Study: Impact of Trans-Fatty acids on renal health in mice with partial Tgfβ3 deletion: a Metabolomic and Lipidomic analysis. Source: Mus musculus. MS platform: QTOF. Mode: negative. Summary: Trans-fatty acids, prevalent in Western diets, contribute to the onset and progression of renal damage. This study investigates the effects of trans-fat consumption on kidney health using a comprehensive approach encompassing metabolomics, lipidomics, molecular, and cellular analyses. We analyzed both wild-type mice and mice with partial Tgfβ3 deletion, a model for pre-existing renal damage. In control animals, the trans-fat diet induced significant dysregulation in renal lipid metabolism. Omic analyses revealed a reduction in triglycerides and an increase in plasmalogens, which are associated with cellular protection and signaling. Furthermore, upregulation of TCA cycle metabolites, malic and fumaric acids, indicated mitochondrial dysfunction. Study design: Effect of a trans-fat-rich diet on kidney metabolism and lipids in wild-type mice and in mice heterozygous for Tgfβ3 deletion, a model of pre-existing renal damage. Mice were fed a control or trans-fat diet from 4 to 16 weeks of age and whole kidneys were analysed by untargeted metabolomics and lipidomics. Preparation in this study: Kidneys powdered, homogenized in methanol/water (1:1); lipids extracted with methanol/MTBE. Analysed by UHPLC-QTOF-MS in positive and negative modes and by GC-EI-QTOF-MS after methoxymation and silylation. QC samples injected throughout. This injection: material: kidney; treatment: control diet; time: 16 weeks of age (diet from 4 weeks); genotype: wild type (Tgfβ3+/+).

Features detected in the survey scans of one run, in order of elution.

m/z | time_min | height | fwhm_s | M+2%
336.862 | 14.33 | 1.2e3 | 18 | -
860.579 | 14.34 | 3.7e3 | 24 | 29
950.151 | 14.34 | 1.7e3 | 119 | -
218.884 | 14.34 | 1.3e3 | 29 | -
683.058 | 14.34 | 1.1e3 | 361 | -
281.951 | 14.36 | 1.4e3 | 21 | -
886.452 | 14.38 | 2.6e3 | 18 | 38
299.027 | 14.38 | 1.2e3 | 77 | -
977.434 | 14.39 | 1.5e3 | 26 | -
834.626 | 14.39 | 1.2e3 | 11 | -
198.892 | 14.39 | 1.0e3 | 28 | -
895.471 | 14.41 | 1.8e3 | 15 | -
378.081 | 14.41 | 1.7e3 | 707 | -
901.500 | 14.41 | 1.3e3 | 19 | -
914.449 | 14.43 | 1.3e3 | 18 | -
1027.381 | 14.43 | 1.2e3 | 11 | -
836.568 | 14.43 | 1.1e3 | 9 | -
869.554 | 14.44 | 3.9e3 | 19 | -
894.479 | 14.44 | 1.3e3 | 17 | -
978.439 | 14.46 | 3.0e3 | 19 | 36
900.498 | 14.46 | 2.5e3 | 19 | -
847.440 | 14.46 | 2.2e3 | 26 | -
133.912 | 14.46 | 1.3e3 | 30 | -
896.471 | 14.46 | 1.1e3 | 9 | -
1045.935 | 14.46 | 1.1e3 | 112 | -
862.498 | 14.46 | 1.1e3 | 12 | -
927.495 | 14.48 | 1.7e3 | 37 | -
923.497 | 14.48 | 1.0e3 | 26 | -
846.435 | 14.49 | 2.1e3 | 27 | -
969.491 | 14.49 | 1.2e3 | 23 | -
994.482 | 14.49 | 1.2e3 | 37 | -
768.538 | 14.51 | 2.8e3 | 37 | -
992.478 | 14.51 | 2.5e3 | 36 | -
795.541 | 14.51 | 1.1e3 | 30 | -
1009.472 | 14.51 | 1.1e3 | 19 | -
976.500 | 14.53 | 1.3e3 | 65 | -
928.490 | 14.53 | 1.3e3 | 35 | -
744.367 | 14.53 | 1.3e3 | 10 | -
1029.518 | 14.53 | 1.2e3 | 50 | -
1037.474 | 14.53 | 1.2e3 | 31 | -
982.522 | 14.53 | 1.1e3 | 11 | -
914.534 | 14.54 | 2.5e3 | 35 | -
845.554 | 14.54 | 1.6e3 | 20 | -
782.569 | 14.54 | 1.3e3 | 29 | -
977.523 | 14.54 | 1.3e3 | 26 | -
920.561 | 14.56 | 2.7e3 | 44 | -
830.526 | 14.56 | 1.8e3 | 12 | -
762.564 | 14.58 | 2.8e3 | 38 | -
941.513 | 14.58 | 1.1e3 | 22 | -
769.543 | 14.59 | 1.0e3 | 13 | -
991.036 | 14.61 | 2.5e3 | 13 | -
769.535 | 14.61 | 1.3e3 | 40 | -
777.536 | 14.61 | 1.2e3 | 18 | -
834.519 | 14.61 | 1.1e3 | 13 | -
1014.042 | 14.63 | 1.2e3 | 10 | -
1030.475 | 14.66 | 2.2e3 | 18 | -
897.565 | 14.66 | 1.7e3 | 35 | -
1121.444 | 14.66 | 1.2e3 | 14 | -
984.467 | 14.68 | 3.2e3 | 18 | -
1053.460 | 14.68 | 2.4e3 | 17 | 39
993.481 | 14.68 | 1.6e3 | 39 | -
797.525 | 14.68 | 1.3e3 | 38 | -
1015.515 | 14.68 | 1.1e3 | 18 | -
810.529 | 14.69 | 1.6e3 | 22 | -
1052.455 | 14.69 | 1.5e3 | 18 | -
960.432 | 14.69 | 1.3e3 | 15 | -
267.935 | 14.69 | 1.3e3 | 101 | -
891.436 | 14.71 | 3.1e3 | 15 | -
763.567 | 14.71 | 1.4e3 | 40 | -
975.503 | 14.71 | 1.3e3 | 67 | -
882.489 | 14.71 | 1.3e3 | 18 | -
796.519 | 14.73 | 2.0e3 | 23 | -
1016.495 | 14.73 | 1.8e3 | 21 | -
831.583 | 14.73 | 1.8e3 | 34 | -
754.532 | 14.73 | 1.7e3 | 18 | -
1021.520 | 14.73 | 1.4e3 | 21 | -
896.561 | 14.74 | 3.3e3 | 36 | -
728.522 | 14.74 | 1.1e3 | 13 | -
865.577 | 14.78 | 1.3e3 | 22 | -
429.048 | 14.79 | 1.1e3 | 87 | -
1005.522 | 14.81 | 1.5e3 | 33 | -
281.983 | 14.81 | 1.1e3 | 12 | -
1060.463 | 14.81 | 1.1e3 | 27 | -
1004.046 | 14.83 | 1.3e3 | 12 | -
281.950 | 14.84 | 1.1e3 | 8 | -
465.920 | 14.84 | 1.1e3 | 56 | -
816.575 | 14.86 | 2.9e3 | 25 | -
899.462 | 14.86 | 1.0e3 | 8 | -
834.567 | 14.88 | 3.3e3 | 21 | -
936.430 | 14.89 | 2.1e3 | 16 | -
853.461 | 14.89 | 1.2e3 | 12 | -
840.578 | 14.91 | 3.9e3 | 26 | -
156.894 | 14.91 | 1.3e3 | 36 | -
872.450 | 14.91 | 1.1e3 | 29 | -
791.509 | 14.93 | 3.8e3 | 18 | -
218.884 | 14.93 | 1.4e3 | 7 | -
935.428 | 14.93 | 1.2e3 | 12 | -
785.514 | 14.93 | 1.1e3 | 16 | -
858.488 | 14.94 | 1.9e3 | 14 | -
159.894 | 14.94 | 1.1e3 | 11 | -
700.524 | 14.96 | 1.5e3 | 26 | -
862.452 | 14.96 | 1.5e3 | 20 | -
796.528 | 14.96 | 1.1e3 | 18 | -
786.561 | 14.98 | 1.2e3 | 15 | -
131.897 | 14.99 | 1.2e3 | 201 | -
382.989 | 14.99 | 1.0e3 | 43 | -
1036.152 | 15.01 | 1.5e3 | 14 | -
266.970 | 15.03 | 1.2e3 | 203 | -
795.549 | 15.03 | 1.1e3 | 26 | -
776.558 | 15.04 | 3.2e3 | 36 | -
963.137 | 15.04 | 3.1e3 | 121 | -
948.154 | 15.04 | 2.4e3 | 120 | -
984.514 | 15.04 | 2.3e3 | 27 | -
92.902 | 15.04 | 1.4e3 | 75 | -
981.523 | 15.06 | 3.4e3 | 31 | -
966.536 | 15.06 | 1.1e3 | 36 | -
999.535 | 15.06 | 1.0e3 | 16 | -
1013.529 | 15.08 | 3.5e3 | 33 | -
102.934 | 15.08 | 1.8e3 | 6 | -
267.935 | 15.08 | 1.2e3 | 46 | -
652.080 | 15.08 | 1.1e3 | 7 | -
964.134 | 15.09 | 2.7e3 | 118 | -
923.629 | 15.09 | 1.7e3 | 13 | -
972.553 | 15.09 | 1.7e3 | 37 | -
967.538 | 15.09 | 1.3e3 | 26 | -
444.973 | 15.09 | 1.2e3 | 53 | -
950.505 | 15.11 | 3.8e3 | 32 | -
1050.500 | 15.11 | 2.2e3 | 24 | 42
814.103 | 15.11 | 2.1e3 | 361 | -
770.382 | 15.11 | 1.6e3 | 20 | -
801.612 | 15.11 | 1.6e3 | 25 | -
941.546 | 15.11 | 1.2e3 | 27 | -
369.012 | 15.11 | 1.0e3 | 49 | -
1018.495 | 15.13 | 1.7e3 | 34 | 46
340.204 | 15.13 | 1.2e3 | 46 | -
966.107 | 15.14 | 2.7e3 | 107 | -
199.900 | 15.14 | 2.6e3 | 541 | -
906.574 | 15.14 | 1.7e3 | 35 | -
780.411 | 15.14 | 1.4e3 | 20 | -
256.935 | 15.14 | 1.3e3 | 31 | -
1014.532 | 15.16 | 2.3e3 | 33 | -
952.506 | 15.16 | 1.7e3 | 36 | -
940.549 | 15.16 | 1.7e3 | 31 | -
336.862 | 15.16 | 1.3e3 | 20 | -
751.459 | 15.16 | 1.2e3 | 15 | -
794.550 | 15.18 | 1.4e3 | 39 | -
150.008 | 15.18 | 1.1e3 | 6 | -
726.098 | 15.19 | 1.1e3 | 55 | -
951.151 | 15.19 | 1.0e3 | 45 | -
876.132 | 15.19 | 1.0e3 | 13 | -
917.451 | 15.21 | 2.8e3 | 15 | -
874.568 | 15.21 | 1.6e3 | 29 | -
934.525 | 15.21 | 1.1e3 | 25 | -
592.052 | 15.23 | 1.4e3 | 246 | -
610.541 | 15.24 | 2.0e3 | 11 | -
908.503 | 15.24 | 1.6e3 | 23 | -
1140.761 | 15.24 | 1.6e3 | 11 | -
986.470 | 15.24 | 1.5e3 | 18 | -
856.516 | 15.26 | 1.6e3 | 17 | -
235.926 | 15.28 | 2.9e3 | 37 | -
856.525 | 15.28 | 1.7e3 | 9 | -
934.456 | 15.29 | 1.4e3 | 26 | -
969.103 | 15.29 | 1.2e3 | 54 | -
296.992 | 15.29 | 1.1e3 | 60 | -
1004.045 | 15.31 | 2.4e3 | 12 | -
955.543 | 15.31 | 1.4e3 | 15 | -
987.488 | 15.31 | 1.4e3 | 16 | -
797.533 | 15.31 | 1.2e3 | 21 | -
1027.050 | 15.33 | 1.3e3 | 12 | -
142.897 | 15.33 | 1.1e3 | 38 | -
100.953 | 15.36 | 1.9e3 | 98 | -
258.916 | 15.36 | 1.2e3 | 95 | -
893.452 | 15.38 | 1.4e3 | 21 | -
895.469 | 15.39 | 1.6e3 | 15 | -
865.592 | 15.39 | 1.4e3 | 34 | -
133.911 | 15.39 | 1.2e3 | 35 | -
962.453 | 15.39 | 1.0e3 | 12 | -
816.516 | 15.41 | 2.6e3 | 15 | -
909.453 | 15.41 | 2.3e3 | 32 | -
941.473 | 15.41 | 1.8e3 | 18 | -
1030.703 | 15.43 | 2.2e3 | 10 | -
674.513 | 15.43 | 2.0e3 | 14 | -
474.192 | 15.43 | 1.2e3 | 144 | -
114.949 | 15.43 | 1.1e3 | 57 | -
894.464 | 15.44 | 2.5e3 | 18 | -
1023.439 | 15.44 | 2.2e3 | 22 | -
978.446 | 15.44 | 2.1e3 | 31 | -
902.600 | 15.44 | 1.4e3 | 17 | -
336.858 | 15.44 | 1.1e3 | 23 | -
921.485 | 15.46 | 1.1e3 | 10 | -
935.461 | 15.48 | 3.2e3 | 15 | -
864.592 | 15.48 | 3.2e3 | 37 | -
926.509 | 15.48 | 2.1e3 | 21 | -
1004.455 | 15.48 | 1.9e3 | 11 | -
160.842 | 15.48 | 1.2e3 | 96 | -
156.996 | 15.48 | 1.1e3 | 10 | -
761.522 | 15.49 | 2.3e3 | 58 | -
1014.058 | 15.51 | 2.1e3 | 8 | -
1024.442 | 15.51 | 1.4e3 | 28 | -
1037.068 | 15.51 | 1.2e3 | 8 | -
